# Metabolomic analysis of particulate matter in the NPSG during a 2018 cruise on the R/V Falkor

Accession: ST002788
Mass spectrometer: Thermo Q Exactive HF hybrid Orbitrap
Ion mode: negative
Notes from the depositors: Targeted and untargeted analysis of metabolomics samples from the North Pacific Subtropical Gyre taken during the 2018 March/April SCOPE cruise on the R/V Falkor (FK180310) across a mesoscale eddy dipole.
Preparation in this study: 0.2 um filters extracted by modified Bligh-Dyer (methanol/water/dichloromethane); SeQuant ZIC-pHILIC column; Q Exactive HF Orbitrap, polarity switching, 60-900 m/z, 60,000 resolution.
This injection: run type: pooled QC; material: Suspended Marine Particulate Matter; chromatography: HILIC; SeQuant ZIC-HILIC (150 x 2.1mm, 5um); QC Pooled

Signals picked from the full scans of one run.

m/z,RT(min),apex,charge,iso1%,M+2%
60.974,6.92,1.8e5,-,-,-
257.140,6.92,1.0e5,-,-,-
151.025,6.94,1.9e5,-,-,-
61.009,6.94,1.6e5,-,-,-
124.998,6.94,1.4e5,-,-,-
125.035,6.94,1.2e5,-,-,-
111.019,6.95,1.2e5,-,-,-
170.996,6.95,9.2e4,-,-,-
61.017,6.97,4.7e5,-,-,-
148.961,6.97,1.6e5,-,-,-
116.071,6.97,1.5e5,-,-,-
243.087,6.97,1.3e5,-,-,-
315.146,6.97,1.2e5,-,-,-
346.872,6.97,1.1e5,-,-,-
215.128,6.97,9.3e4,-,-,-
60.870,6.98,6.1e5,-,-,-
118.040,7.00,4.2e5,-,-,-
130.040,7.00,4.0e5,-,-,-
147.067,7.00,2.6e5,-,-,-
124.121,7.00,2.0e5,-,-,-
144.056,7.00,1.8e5,-,-,-
138.066,7.00,1.6e5,-,-,-
198.078,7.00,1.5e5,-,-,-
60.016,7.00,1.1e5,-,-,-
235.082,7.00,9.5e4,-,-,-
80.964,7.01,3.7e5,-,-,-
163.062,7.01,3.0e5,-,-,-
165.019,7.01,2.0e5,-,-,-
93.008,7.01,1.5e5,-,-,-
99.019,7.01,1.4e5,-,-,-
203.056,7.01,1.1e5,-,-,-
134.960,7.03,2.6e5,-,-,-
363.166,7.03,1.1e5,-,-,-
137.035,7.04,1.2e5,-,-,-
311.169,7.04,9.8e4,-,-,-
161.045,7.06,2.9e5,-,-,-
61.027,7.06,2.5e5,-,-,-
255.088,7.06,8.2e4,-,-,-
172.976,7.07,1.6e5,-,-,-
180.957,7.09,1.2e5,-,-,-
125.060,7.09,1.0e5,-,-,-
241.108,7.10,9.4e4,-,-,-
123.055,7.12,3.7e5,-,-,-
131.035,7.12,3.6e5,-,-,-
134.981,7.15,2.2e5,-,-,-
133.984,7.16,2.2e5,-,-,-
227.129,7.18,7.9e4,-,-,-
299.685,7.21,5.4e5,-,-,-
60.947,7.21,3.5e5,-,-,-
61.036,7.21,2.6e5,-,-,-
155.001,7.21,2.2e5,-,-,-
190.974,7.21,2.0e5,-,-,-
155.999,7.21,1.4e5,-,-,-
60.980,7.21,1.2e5,-,-,-
127.075,7.21,9.2e4,-,-,-
92.024,7.22,6.1e5,-,-,-
136.051,7.22,5.6e5,-,-,-
148.051,7.22,5.0e5,-,-,-
65.997,7.22,5.0e5,-,-,-
82.040,7.22,4.8e5,-,-,-
81.045,7.22,4.7e5,-,-,-
134.035,7.22,4.6e5,-,-,-
121.051,7.22,4.0e5,-,-,-
110.035,7.22,3.6e5,-,-,-
111.055,7.22,3.5e5,-,-,-
122.035,7.22,3.2e5,-,-,-
162.066,7.22,2.8e5,-,-,-
304.680,7.22,2.5e5,-,-,-
114.018,7.22,2.5e5,-,-,-
227.314,7.22,1.9e5,-,-,-
93.008,7.22,1.8e5,-,-,-
172.062,7.22,1.8e5,-,-,-
84.008,7.22,1.4e5,-,-,-
171.138,7.24,1.4e5,-,-,-
249.098,7.24,1.3e5,-,-,-
60.957,7.25,2.2e5,-,-,-
198.078,7.25,1.7e5,-,-,-
218.896,7.25,1.7e5,-,-,-
330.862,7.25,1.1e5,-,-,-
394.817,7.27,1.9e5,-,-,-
61.017,7.29,5.8e5,-,-,-
133.051,7.29,2.4e5,-,-,-
302.683,7.30,2.0e5,-,-,-
307.678,7.32,2.6e5,-,-,-
227.129,7.32,1.2e5,-,-,-
60.978,7.33,1.7e5,-,-,-
61.009,7.33,1.4e5,-,-,-
217.072,7.33,1.3e5,-,-,-
60.975,7.33,1.2e5,-,-,-
376.867,7.35,1.5e5,-,-,-
101.023,7.35,1.3e5,-,-,-
155.071,7.35,1.2e5,-,-,-
75.008,7.36,1.6e5,-,-,-
347.172,7.36,1.2e5,-,-,-
202.821,7.36,8.8e4,-,-,-
180.841,7.38,2.1e5,-,-,-
60.974,7.38,1.9e5,-,-,-
258.814,7.38,1.7e5,-,-,-
291.145,7.38,1.5e5,-,-,-
101.034,7.39,1.4e5,-,-,-
61.027,7.41,3.2e5,-,-,-
261.742,7.42,2.3e5,-,-,-
275.114,7.42,1.2e5,-,-,-
221.895,7.44,1.5e5,-,-,-
61.037,7.44,1.5e5,-,-,-
178.843,7.45,2.6e5,-,-,-
61.009,7.45,1.7e5,-,-,-
78.931,7.45,8.3e4,-,-,-
254.882,7.47,6.2e5,-,-,-
60.974,7.47,2.1e5,-,-,-
111.055,7.47,1.7e5,-,-,-
273.098,7.47,1.6e5,-,-,-
80.011,7.47,1.3e5,-,-,-
177.869,7.47,1.1e5,-,-,-
114.055,7.47,1.0e5,-,-,-
358.856,7.47,1.0e5,-,-,-
263.740,7.48,5.7e5,-,-,-
61.017,7.48,2.0e5,-,-,-
237.124,7.48,1.5e5,-,-,-
241.108,7.48,1.2e5,-,-,-
322.727,7.48,1.2e5,-,-,-
252.884,7.50,5.7e5,-,-,-
332.859,7.50,2.2e5,-,-,-
227.311,7.50,2.1e5,-,-,-
155.999,7.50,1.2e5,-,-,-
80.902,7.50,1.1e5,-,-,-
171.847,7.51,1.8e5,-,-,-
227.315,7.53,2.1e5,-,-,-
171.138,7.53,1.4e5,-,-,-
185.154,7.53,1.1e5,-,-,-
392.820,7.54,5.5e5,-,-,-
60.957,7.54,3.1e5,-,-,-
200.823,7.54,1.5e5,-,-,-
101.023,7.54,1.2e5,-,-,-
390.822,7.56,4.1e5,-,-,-
93.033,7.56,2.8e5,-,-,-
119.034,7.56,1.5e5,-,-,-
330.862,7.56,1.5e5,-,-,-
169.849,7.57,5.1e5,-,-,-
61.003,7.57,3.2e5,-,-,-
284.268,7.59,1.6e5,-,-,-
78.905,7.59,1.2e5,-,-,-
96.911,7.61,3.7e5,-,-,-
134.035,7.61,3.6e5,-,-,-
107.024,7.61,2.8e5,-,-,-
98.024,7.61,2.1e5,-,-,-
93.008,7.61,1.8e5,-,-,-
68.013,7.62,5.9e5,-,-,-
92.024,7.62,5.6e5,-,-,-
65.013,7.62,5.5e5,-,-,-
82.040,7.62,5.4e5,-,-,-
82.029,7.62,4.8e5,-,-,-
105.045,7.62,4.5e5,-,-,-
65.997,7.62,3.5e5,-,-,-
95.024,7.62,3.2e5,-,-,-
131.035,7.62,3.0e5,-,-,-
107.043,7.62,2.7e5,-,-,-
133.051,7.62,2.6e5,-,-,-
66.009,7.62,2.5e5,-,-,-
111.055,7.62,2.5e5,-,-,-
108.019,7.62,2.2e5,-,-,-
124.051,7.62,2.2e5,-,-,-
138.066,7.62,2.1e5,-,-,-
99.019,7.62,1.9e5,-,-,-
125.035,7.62,1.8e5,-,-,-
306.678,7.62,1.6e5,-,-,-
100.039,7.62,1.3e5,-,-,-
199.097,7.62,8.3e4,-,-,-
167.851,7.64,4.0e5,-,-,-
111.019,7.65,1.5e5,-,-,-
122.035,7.67,2.5e5,-,-,-
84.008,7.67,1.3e5,-,-,-
94.913,7.68,3.7e5,-,-,-
97.040,7.68,1.7e5,-,-,-
296.689,7.68,1.0e5,-,-,-
103.039,7.68,9.6e4,-,-,-
291.145,7.70,1.4e5,-,-,-
317.161,7.70,1.2e5,-,-,-
226.761,7.71,1.7e5,-,-,-
60.016,7.71,1.4e5,-,-,-
149.994,7.71,1.3e5,-,-,-
148.961,7.73,1.5e5,-,-,-
165.018,7.73,1.1e5,-,-,-
213.073,7.73,1.0e5,-,-,-
137.940,7.73,1.0e5,-,-,-
60.870,7.74,5.5e5,-,-,-
162.840,7.74,2.8e5,-,-,-
284.268,7.74,1.8e5,-,-,-
346.872,7.74,1.8e5,-,-,-
249.098,7.74,1.0e5,-,-,-
133.984,7.76,2.0e5,-,-,-
121.028,7.76,1.2e5,-,-,-
89.023,7.76,1.1e5,-,-,-
75.993,7.77,5.9e5,-,-,-
171.138,7.77,1.2e5,-,-,-
224.763,7.79,6.0e5,-,-,-
220.767,7.79,3.3e5,-,-,-
253.093,7.79,2.3e5,-,-,-
263.114,7.79,1.0e5,-,-,-
125.899,7.79,1.0e5,-,-,-
